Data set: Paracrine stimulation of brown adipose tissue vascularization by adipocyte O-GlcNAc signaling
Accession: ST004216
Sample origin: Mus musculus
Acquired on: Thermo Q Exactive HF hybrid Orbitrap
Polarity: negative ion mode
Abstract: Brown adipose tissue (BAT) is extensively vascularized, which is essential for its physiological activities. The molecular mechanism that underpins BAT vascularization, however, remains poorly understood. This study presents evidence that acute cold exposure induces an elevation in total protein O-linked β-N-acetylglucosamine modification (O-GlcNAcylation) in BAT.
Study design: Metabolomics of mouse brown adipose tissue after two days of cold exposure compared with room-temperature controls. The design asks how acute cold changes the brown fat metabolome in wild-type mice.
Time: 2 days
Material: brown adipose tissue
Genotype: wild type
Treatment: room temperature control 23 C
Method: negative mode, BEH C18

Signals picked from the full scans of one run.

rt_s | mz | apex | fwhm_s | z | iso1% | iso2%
245 | 287.107 | 1.8e4 | 3 | - | - | -
246 | 177.072 | 7.3e4 | 3 | 1 | 13 | 6
246 | 318.146 | 4.2e4 | 4 | 1 | 16 | -
246 | 99.009 | 1.4e4 | 4 | - | - | -
247 | 173.101 | 5.1e4 | 4 | - | - | -
247 | 257.075 | 1.3e4 | 4 | - | - | -
247 | 126.905 | 5.5e4 | 6 | - | - | -
247 | 240.085 | 1.2e4 | 3 | - | - | -
247 | 74.025 | 1.1e4 | 6 | - | - | -
248 | 112.986 | 1.9e5 | 17 | - | - | -
248 | 179.056 | 1.5e4 | 9 | - | - | -
248 | 628.831 | 1.4e4 | 3 | 2 | 44 | -
248 | 168.989 | 1.7e5 | 2 | - | - | -
248 | 129.976 | 8.4e4 | 3 | - | - | -
251 | 191.946 | 6.9e4 | 108 | - | - | -
251 | 145.051 | 1.6e4 | 4 | - | - | -
251 | 274.979 | 1.5e4 | 4 | - | - | -
251 | 297.957 | 4.5e4 | 4 | - | - | -
252 | 158.979 | 9.0e4 | 26 | - | - | -
252 | 112.986 | 2.1e5 | 9 | - | - | -
252 | 329.118 | 1.9e4 | 3 | - | - | -
253 | 129.976 | 9.4e4 | 5 | - | - | -
253 | 161.046 | 9.2e4 | 6 | - | - | -
253 | 321.091 | 5.0e4 | 3 | 1 | 18 | -
253 | 208.936 | 1.9e4 | 136 | - | - | -
254 | 134.061 | 2.2e4 | 3 | - | - | -
254 | 126.905 | 5.3e4 | 4 | - | - | -
255 | 342.088 | 4.3e4 | 3 | 1 | 13 | -
255 | 99.926 | 2.8e4 | 66 | - | - | -
255 | 200.093 | 1.6e4 | 13 | - | - | -
255 | 156.103 | 1.3e4 | 11 | - | - | -
255 | 200.129 | 5.1e4 | 3 | - | - | -
255 | 371.230 | 1.6e4 | 3 | - | - | -
255 | 179.108 | 1.3e4 | 3 | - | - | -
256 | 99.009 | 1.3e4 | 3 | - | - | -
256 | 161.046 | 8.7e4 | 3 | - | - | -
256 | 784.153 | 1.9e4 | 2 | 1 | 24 | -
257 | 126.905 | 5.3e4 | 3 | - | - | -
257 | 179.056 | 1.7e4 | 12 | - | - | -
258 | 101.024 | 9.3e4 | 3 | - | - | -
258 | 359.125 | 2.5e4 | 3 | 1 | 18 | -
259 | 495.195 | 1.7e4 | 3 | 2 | 51 | -
259 | 145.051 | 1.7e4 | 7 | - | - | -
260 | 129.976 | 9.7e4 | 6 | - | - | -
260 | 250.108 | 2.7e4 | 3 | - | - | -
260 | 101.024 | 9.3e4 | 15 | - | - | -
260 | 188.952 | 6.4e4 | 4 | 1 | 10 | 61
260 | 144.962 | 2.6e4 | 4 | - | - | -
260 | 245.150 | 1.9e4 | 3 | - | - | -
260 | 146.959 | 1.5e4 | 3 | - | - | -
260 | 99.009 | 1.3e4 | 5 | - | - | -
261 | 126.905 | 5.2e4 | 3 | - | - | -
261 | 281.107 | 2.4e4 | 104 | - | - | -
261 | 151.040 | 2.1e4 | 5 | - | - | -
261 | 175.969 | 1.6e4 | 218 | - | - | -
261 | 212.148 | 1.1e4 | 2 | - | - | -
262 | 209.129 | 4.1e4 | 4 | 1 | 13 | -
262 | 122.025 | 1.4e5 | 67 | - | - | -
263 | 236.096 | 4.1e4 | 3 | 1 | 11 | -
264 | 271.112 | 2.2e4 | 3 | - | - | -
264 | 192.083 | 1.5e4 | 3 | - | - | -
264 | 633.205 | 3.1e4 | 3 | 1 | 30 | -
264 | 530.713 | 1.3e4 | 2 | - | - | -
264 | 404.193 | 1.3e4 | 3 | - | - | -
264 | 217.098 | 1.3e4 | 3 | - | - | -
265 | 182.989 | 2.3e4 | 34 | - | - | -
265 | 163.077 | 2.2e4 | 4 | - | - | -
265 | 204.067 | 3.6e4 | 3 | 1 | 11 | -
265 | 372.901 | 1.3e4 | 133 | - | - | -
267 | 285.080 | 1.1e5 | 5 | 1 | 14 | 5
267 | 161.046 | 9.6e4 | 43 | - | - | -
267 | 126.905 | 5.3e4 | 5 | - | - | -
267 | 88.040 | 3.3e4 | 18 | - | - | -
267 | 128.018 | 3.2e4 | 4 | - | - | -
267 | 145.051 | 1.7e4 | 10 | - | - | -
267 | 234.077 | 1.6e4 | 10 | - | - | -
267 | 307.062 | 1.4e4 | 5 | - | - | -
268 | 135.045 | 4.2e4 | 3 | - | - | -
268 | 87.009 | 3.9e4 | 60 | - | - | -
268 | 172.007 | 1.9e4 | 4 | - | - | -
268 | 213.077 | 1.3e4 | 3 | - | - | -
268 | 255.089 | 2.8e5 | 3 | 1 | 12 | -
268 | 375.131 | 2.8e5 | 3 | 1 | 16 | -
268 | 411.108 | 2.7e5 | 3 | 1 | 17 | 28
268 | 178.051 | 3.4e4 | 4 | - | - | -
268 | 143.071 | 3.2e4 | 7 | - | - | -
268 | 116.929 | 2.8e4 | 42 | - | - | -
268 | 134.061 | 1.7e4 | 3 | - | - | -
268 | 181.918 | 1.7e4 | 173 | - | - | -
268 | 511.105 | 1.6e4 | 3 | 1 | 26 | -
268 | 401.240 | 1.3e4 | 3 | - | - | -
268 | 489.124 | 1.3e4 | 2 | - | - | -
268 | 323.076 | 1.2e4 | 3 | - | - | -
269 | 158.979 | 8.7e4 | 12 | - | - | -
269 | 116.072 | 8.3e4 | 3 | - | - | -
269 | 124.040 | 6.0e4 | 3 | - | - | -
269 | 358.198 | 2.7e4 | 3 | 1 | 21 | -
269 | 99.009 | 1.4e4 | 8 | - | - | -
270 | 165.019 | 9.8e4 | 39 | - | - | -
270 | 179.056 | 1.7e4 | 14 | - | - | -
271 | 126.905 | 5.2e4 | 10 | - | - | -
271 | 275.107 | 1.4e4 | 2 | - | - | -
272 | 99.009 | 1.4e4 | 21 | - | - | -
272 | 329.106 | 3.6e4 | 4 | 1 | 17 | -
273 | 358.180 | 1.3e4 | 3 | - | - | -
273 | 436.111 | 3.2e4 | 3 | 1 | 21 | -
273 | 409.092 | 2.0e4 | 4 | - | - | -
273 | 260.092 | 1.8e4 | 3 | - | - | -
273 | 373.115 | 1.5e4 | 3 | - | - | -
274 | 165.019 | 9.8e4 | 4 | - | - | -
274 | 243.114 | 4.9e4 | 3 | 1 | 17 | -
274 | 252.144 | 1.7e4 | 3 | - | - | -
274 | 243.171 | 1.7e4 | 3 | - | - | -
274 | 283.083 | 1.6e4 | 3 | - | - | -
274 | 250.108 | 3.7e4 | 3 | 1 | 15 | -
275 | 259.138 | 1.5e4 | 3 | - | - | -
276 | 189.113 | 1.7e4 | 4 | - | - | -
277 | 116.072 | 8.1e4 | 10 | - | - | -
277 | 290.172 | 1.5e4 | 3 | - | - | -
277 | 307.162 | 1.4e4 | 3 | - | - | -
277 | 150.056 | 8.4e4 | 3 | 1 | 8 | -
279 | 171.103 | 5.7e4 | 12 | 1 | 12 | -
280 | 167.035 | 2.2e4 | 6 | - | - | -
281 | 447.093 | 4.6e4 | 4 | 1 | 20 | -
281 | 212.129 | 2.6e4 | 5 | 1 | 12 | -
281 | 179.087 | 2.6e4 | 3 | - | - | -
282 | 100.934 | 4.5e4 | 45 | - | - | -
282 | 173.118 | 1.7e4 | 5 | - | - | -
282 | 160.842 | 1.2e4 | 118 | - | - | -
284 | 174.056 | 2.6e4 | 4 | 1 | 16 | -
284 | 175.959 | 1.8e4 | 185 | - | - | -
285 | 96.970 | 2.6e4 | 109 | - | - | -
286 | 143.916 | 4.2e4 | 227 | - | - | -
286 | 158.065 | 1.2e4 | 4 | - | - | -
287 | 259.933 | 2.3e4 | 217 | - | - | -
287 | 100.934 | 4.5e4 | 7 | - | - | -
288 | 287.107 | 1.2e4 | 3 | - | - | -
291 | 432.210 | 1.7e4 | 3 | - | - | -
292 | 126.905 | 5.5e4 | 14 | - | - | -
293 | 88.040 | 3.2e4 | 20 | - | - | -
293 | 145.051 | 1.9e4 | 20 | - | - | -
293 | 181.072 | 1.9e4 | 113 | - | - | -
293 | 101.024 | 9.3e4 | 26 | - | - | -
294 | 158.979 | 9.1e4 | 224 | - | - | -
294 | 277.155 | 1.5e4 | 3 | - | - | -
294 | 462.191 | 2.1e4 | 9 | 1 | 26 | -
294 | 145.051 | 1.5e4 | 3 | - | - | -
296 | 126.905 | 5.4e4 | 4 | - | - | -
296 | 227.129 | 3.3e4 | 5 | 1 | 17 | -
296 | 784.154 | 2.3e4 | 3 | - | - | -
297 | 183.103 | 3.9e4 | 4 | - | - | -
297 | 177.072 | 1.9e4 | 13 | - | - | -
298 | 216.124 | 1.2e4 | 4 | - | - | -
299 | 287.107 | 1.6e4 | 2 | - | - | -
300 | 195.114 | 1.3e4 | 3 | - | - | -
301 | 215.129 | 8.0e4 | 5 | 1 | 14 | -
301 | 126.905 | 5.1e4 | 7 | - | - | -
301 | 149.077 | 1.8e5 | 3 | 1 | 9 | -
302 | 144.046 | 1.3e5 | 5 | - | - | -
302 | 391.126 | 2.6e4 | 3 | 1 | 14 | -
303 | 101.024 | 8.9e4 | 9 | - | - | -
303 | 420.116 | 1.5e4 | 3 | - | - | -
303 | 357.120 | 1.5e4 | 3 | - | - | -
303 | 186.114 | 1.2e5 | 3 | 1 | 9 | -
303 | 414.118 | 1.4e4 | 3 | - | - | -
303 | 226.069 | 1.2e4 | 3 | - | - | -
304 | 144.046 | 2.5e5 | 3 | 1 | 9 | -
304 | 159.103 | 1.6e5 | 3 | 1 | 9 | -
304 | 225.113 | 2.3e4 | 7 | - | - | -
304 | 321.091 | 1.6e4 | 3 | - | - | -
304 | 129.976 | 1.4e5 | 46 | - | - | -
304 | 161.046 | 9.3e4 | 8 | - | - | -
304 | 180.067 | 2.7e4 | 3 | - | - | -
304 | 249.022 | 2.5e4 | 7 | 1 | 15 | -
305 | 164.927 | 4.7e4 | 234 | - | - | -
305 | 166.924 | 1.5e4 | 203 | - | - | -
306 | 514.324 | 1.7e4 | 3 | - | - | -
306 | 289.122 | 2.2e4 | 3 | - | - | -
308 | 214.145 | 1.3e5 | 3 | 1 | 10 | -
308 | 157.087 | 3.0e4 | 42 | - | - | -
308 | 277.155 | 1.3e4 | 4 | - | - | -
308 | 213.113 | 1.4e4 | 5 | - | - | -
309 | 179.056 | 2.0e4 | 48 | - | - | -
309 | 145.051 | 1.9e4 | 14 | - | - | -
309 | 372.196 | 1.5e4 | 3 | - | - | -
310 | 129.976 | 1.4e5 | 7 | - | - | -
310 | 231.124 | 4.2e4 | 3 | - | - | -
311 | 161.046 | 9.4e4 | 7 | - | - | -
311 | 101.024 | 7.9e4 | 3 | - | - | -
311 | 126.905 | 5.1e4 | 15 | - | - | -
312 | 100.934 | 6.0e4 | 24 | - | - | -
312 | 189.932 | 2.4e4 | 246 | - | - | -
312 | 227.129 | 2.2e4 | 4 | 1 | 19 | -
312 | 247.979 | 1.4e4 | 17 | - | - | -
313 | 321.044 | 1.5e5 | 3 | 1 | 16 | -
313 | 101.024 | 8.9e4 | 5 | - | - | -
313 | 146.962 | 5.4e4 | 127 | - | - | -
313 | 406.021 | 1.7e4 | 3 | - | - | -
314 | 305.096 | 1.7e4 | 3 | - | - | -
314 | 208.061 | 1.6e4 | 5 | - | - | -
314 | 323.107 | 2.4e4 | 3 | - | - | -
314 | 276.091 | 2.3e4 | 3 | - | - | -
315 | 299.096 | 8.7e4 | 4 | 1 | 14 | 5
315 | 321.078 | 1.4e4 | 3 | - | - | -
316 | 243.114 | 1.6e4 | 3 | - | - | -
316 | 228.160 | 1.2e4 | 5 | - | - | -
317 | 343.122 | 3.8e4 | 3 | 1 | 24 | -
317 | 208.985 | 1.2e4 | 76 | - | - | -
318 | 129.976 | 1.4e5 | 4 | - | - | -
318 | 145.051 | 2.0e4 | 8 | - | - | -
318 | 720.855 | 1.5e4 | 2 | 2 | 57 | -
318 | 162.839 | 1.2e4 | 122 | - | - | -
318 | 169.087 | 1.5e5 | 3 | 1 | 9 | -
318 | 125.097 | 2.9e4 | 3 | - | - | -
319 | 226.145 | 1.4e4 | 4 | - | - | -
320 | 277.155 | 1.3e4 | 4 | - | - | -
320 | 432.181 | 1.4e4 | 3 | - | - | -
321 | 101.024 | 8.3e4 | 6 | - | - | -
321 | 224.129 | 4.3e4 | 7 | 1 | 15 | -
321 | 206.119 | 1.9e4 | 8 | - | - | -
321 | 171.103 | 6.6e4 | 4 | 1 | 10 | -
322 | 145.051 | 1.8e4 | 4 | - | - | -
323 | 161.046 | 1.0e5 | 8 | - | - | -
323 | 663.206 | 1.1e4 | 3 | - | - | -
324 | 209.129 | 1.3e4 | 3 | - | - | -
324 | 159.103 | 7.5e4 | 3 | 1 | 7 | -
324 | 151.040 | 2.8e4 | 4 | - | - | -
325 | 101.024 | 8.2e4 | 4 | - | - | -
325 | 129.976 | 1.6e5 | 11 | - | - | -
326 | 122.025 | 1.5e5 | 248 | - | - | -
327 | 145.051 | 1.8e4 | 5 | - | - | -
328 | 161.046 | 1.0e5 | 7 | - | - | -
328 | 198.114 | 3.7e4 | 6 | - | - | -
328 | 141.092 | 8.3e4 | 2 | 1 | 19 | -
330 | 141.092 | 1.9e5 | 2 | 1 | 8 | -
330 | 213.077 | 1.2e5 | 3 | 1 | 9 | -
330 | 101.024 | 8.2e4 | 4 | - | - | -
330 | 126.905 | 5.3e4 | 13 | - | - | -
330 | 115.040 | 3.6e4 | 6 | - | - | -
330 | 213.056 | 3.3e4 | 4 | 1 | 12 | -
330 | 298.054 | 2.4e4 | 3 | - | - | -
330 | 281.064 | 1.5e4 | 3 | - | - | -
330 | 99.926 | 2.7e4 | 16 | - | - | -
332 | 101.024 | 8.7e4 | 4 | - | - | -
332 | 183.103 | 2.3e4 | 4 | - | - | -
333 | 100.934 | 6.7e4 | 11 | - | - | -
333 | 124.007 | 2.5e4 | 96 | - | - | -
333 | 127.113 | 1.2e4 | 3 | - | - | -
334 | 184.098 | 7.5e4 | 3 | 1 | 9 | -
334 | 467.181 | 1.5e4 | 3 | - | - | -
334 | 440.163 | 1.1e4 | 3 | - | - | -
335 | 101.024 | 7.8e4 | 6 | - | - | -
335 | 173.118 | 3.3e4 | 5 | - | - | -
335 | 151.026 | 1.9e4 | 7 | - | - | -
336 | 161.046 | 9.4e4 | 7 | - | - | -
336 | 313.119 | 1.3e4 | 3 | - | - | -
338 | 221.082 | 5.3e4 | 4 | 1 | 13 | -
339 | 145.051 | 1.8e4 | 6 | - | - | -
340 | 179.056 | 1.8e4 | 34 | - | - | -
340 | 100.934 | 6.6e4 | 6 | - | - | -
340 | 191.946 | 6.2e4 | 29 | - | - | -
341 | 116.072 | 8.1e4 | 529 | - | - | -
341 | 172.080 | 2.8e4 | 5 | - | - | -
341 | 256.155 | 1.2e4 | 3 | - | - | -
342 | 343.140 | 3.3e4 | 3 | 1 | 17 | -
342 | 126.905 | 5.2e4 | 6 | - | - | -
342 | 145.051 | 1.8e4 | 5 | - | - | -
344 | 661.854 | 2.3e4 | 3 | 2 | 68 | -
345 | 232.915 | 1.9e4 | 215 | - | - | -
345 | 209.118 | 1.6e4 | 3 | - | - | -
347 | 197.118 | 2.5e4 | 4 | - | - | -
347 | 239.129 | 2.4e4 | 5 | - | - | -
347 | 161.046 | 9.8e4 | 4 | - | - | -
347 | 126.905 | 5.8e4 | 15 | - | - | -
347 | 145.051 | 2.1e4 | 6 | - | - | -
348 | 150.002 | 2.6e4 | 5 | - | - | -
349 | 101.024 | 8.4e4 | 9 | - | - | -
349 | 378.918 | 2.5e4 | 160 | - | - | -
349 | 327.921 | 1.4e4 | 129 | - | - | -
350 | 241.073 | 1.8e5 | 3 | 1 | 11 | -
350 | 242.943 | 8.5e4 | 263 | 1 | 6 | -
350 | 357.138 | 2.0e4 | 3 | - | - | -
352 | 165.019 | 2.0e5 | 66 | - | - | -
352 | 209.118 | 4.2e4 | 3 | 1 | 12 | -
353 | 161.046 | 9.8e4 | 9 | - | - | -
353 | 152.035 | 1.3e4 | 5 | - | - | -
354 | 228.160 | 2.0e5 | 3 | 1 | 10 | -
355 | 100.934 | 7.6e4 | 4 | - | - | -
355 | 99.926 | 2.9e4 | 111 | - | - | -
355 | 229.144 | 1.8e5 | 4 | 1 | 13 | -
355 | 101.024 | 8.2e4 | 8 | - | - | -
355 | 103.040 | 4.9e4 | 171 | - | - | -
356 | 313.111 | 1.1e5 | 3 | 1 | 16 | -
356 | 357.138 | 2.4e4 | 3 | - | - | -
356 | 145.051 | 1.9e4 | 3 | - | - | -
356 | 335.093 | 1.8e4 | 4 | - | - | -
357 | 206.064 | 2.1e4 | 4 | - | - | -
357 | 861.398 | 1.4e4 | 5 | 2 | 66 | -
358 | 274.156 | 2.6e4 | 3 | - | - | -
358 | 161.046 | 9.6e4 | 6 | - | - | -
358 | 310.931 | 4.3e4 | 219 | - | - | -
358 | 145.051 | 2.3e4 | 12 | - | - | -
358 | 171.947 | 1.2e4 | 180 | - | - | -
361 | 191.946 | 5.8e4 | 83 | - | - | -
361 | 225.008 | 1.5e4 | 2 | - | - | -
361 | 387.239 | 1.5e4 | 3 | - | - | -
361 | 257.176 | 1.9e4 | 5 | - | - | -
361 | 151.026 | 1.6e4 | 10 | - | - | -
361 | 300.902 | 1.6e4 | 181 | - | - | -
361 | 307.141 | 1.4e4 | 8 | - | - | -
364 | 161.046 | 9.5e4 | 7 | - | - | -
364 | 214.949 | 1.2e4 | 125 | - | - | -
365 | 160.977 | 2.0e4 | 235 | - | - | -
365 | 179.056 | 1.7e4 | 5 | - | - | -
366 | 75.009 | 2.3e5 | 44 | - | - | -
366 | 101.024 | 7.5e4 | 4 | - | - | -
366 | 105.019 | 1.9e4 | 6 | - | - | -
367 | 223.028 | 5.7e4 | 3 | - | - | -
367 | 241.039 | 2.1e4 | 3 | - | - | -
369 | 282.936 | 2.1e4 | 172 | - | - | -
369 | 100.934 | 7.7e4 | 14 | - | - | -
369 | 173.118 | 4.0e4 | 4 | - | - | -
369 | 163.077 | 1.2e4 | 3 | - | - | -
370 | 185.118 | 3.2e4 | 5 | - | - | -
370 | 380.157 | 1.2e4 | 3 | - | - | -
371 | 165.019 | 2.3e5 | 19 | - | - | -
371 | 152.035 | 4.5e4 | 4 | - | - | -
371 | 145.051 | 2.1e4 | 9 | - | - | -
372 | 101.024 | 8.0e4 | 4 | - | - | -
373 | 283.155 | 1.4e4 | 3 | - | - | -
374 | 183.103 | 2.3e4 | 4 | - | - | -
374 | 284.186 | 1.5e4 | 2 | - | - | -
375 | 200.129 | 4.7e4 | 3 | - | - | -
376 | 368.890 | 1.3e4 | 144 | - | - | -
376 | 270.171 | 1.1e4 | 3 | - | - | -
376 | 165.056 | 1.2e4 | 5 | - | - | -
378 | 129.976 | 2.3e5 | 58 | - | - | -
378 | 593.130 | 8.4e4 | 3 | 1 | 30 | 8
378 | 101.024 | 8.3e4 | 41 | - | - | -
378 | 656.127 | 2.7e4 | 3 | 1 | 35 | -
378 | 289.069 | 1.6e4 | 3 | - | - | -
379 | 199.134 | 3.1e4 | 6 | - | - | -
382 | 423.231 | 5.3e4 | 3 | - | - | -
383 | 193.087 | 2.3e4 | 3 | - | - | -
383 | 173.118 | 4.7e4 | 2 | - | - | -
383 | 201.150 | 1.5e4 | 5 | - | - | -
384 | 236.096 | 2.9e4 | 3 | - | - | -
384 | 173.118 | 1.2e5 | 2 | 1 | 9 | -
384 | 317.154 | 2.1e4 | 2 | - | - | -
384 | 313.119 | 1.8e4 | 3 | - | - | -
384 | 363.159 | 1.3e4 | 3 | - | - | -
385 | 223.028 | 2.3e5 | 3 | 1 | 4 | 8
385 | 241.039 | 5.7e4 | 3 | - | - | -
385 | 224.028 | 2.9e4 | 3 | - | - | -
386 | 161.046 | 1.0e5 | 7 | - | - | -
386 | 371.153 | 1.7e4 | 5 | - | - | -
387 | 423.231 | 5.4e4 | 3 | 1 | 23 | -
388 | 311.186 | 1.2e4 | 4 | - | - | -
388 | 391.231 | 1.2e4 | 2 | - | - | -
389 | 484.882 | 1.5e4 | 103 | - | - | -
389 | 281.116 | 2.2e4 | 3 | - | - | -
390 | 83.014 | 1.3e4 | 4 | - | - | -
390 | 291.145 | 1.3e4 | 4 | - | - | -
391 | 130.087 | 1.2e5 | 20 | - | - | -
391 | 367.213 | 3.5e4 | 3 | 1 | 21 | -
391 | 238.145 | 2.3e4 | 3 | - | - | -
391 | 188.111 | 2.0e4 | 3 | - | - | -
391 | 276.160 | 1.2e4 | 3 | - | - | -
391 | 236.078 | 2.5e4 | 3 | - | - | -
392 | 349.109 | 5.9e4 | 3 | 1 | 18 | -
392 | 417.096 | 1.5e4 | 3 | - | - | -
392 | 161.046 | 9.9e4 | 9 | - | - | -
392 | 115.921 | 6.9e4 | 89 | - | - | -
393 | 75.009 | 9.8e4 | 7 | - | - | -
393 | 145.051 | 2.4e4 | 20 | - | - | -
394 | 310.163 | 2.8e4 | 3 | - | - | -
394 | 133.051 | 1.7e4 | 186 | - | - | -
395 | 194.119 | 2.8e4 | 3 | - | - | -
395 | 315.181 | 2.3e4 | 3 | - | - | -
397 | 232.044 | 2.7e5 | 2 | - | - | -
397 | 185.118 | 1.3e5 | 3 | 1 | 11 | -
398 | 327.218 | 1.8e4 | 3 | - | - | -
399 | 227.129 | 1.7e5 | 4 | 1 | 10 | -
399 | 369.228 | 2.9e4 | 4 | 1 | 16 | -
400 | 75.009 | 1.0e5 | 13 | - | - | -
400 | 243.160 | 8.9e4 | 3 | 1 | 13 | -
400 | 253.144 | 2.3e4 | 3 | - | - | -
400 | 274.112 | 1.4e4 | 3 | - | - | -
400 | 115.921 | 7.3e4 | 15 | - | - | -
400 | 141.092 | 1.1e4 | 3 | - | - | -
401 | 303.927 | 1.2e4 | 63 | - | - | -
401 | 151.026 | 6.7e4 | 6 | - | - | -
401 | 226.145 | 2.3e4 | 3 | - | - | -
401 | 260.015 | 1.2e4 | 5 | - | - | -
402 | 323.186 | 2.1e4 | 4 | - | - | -
403 | 218.950 | 3.8e4 | 133 | - | - | -
403 | 341.197 | 1.4e4 | 3 | - | - | -
404 | 225.124 | 1.5e4 | 3 | - | - | -
404 | 422.912 | 1.4e4 | 92 | - | - | -
404 | 100.934 | 9.5e4 | 21 | - | - | -
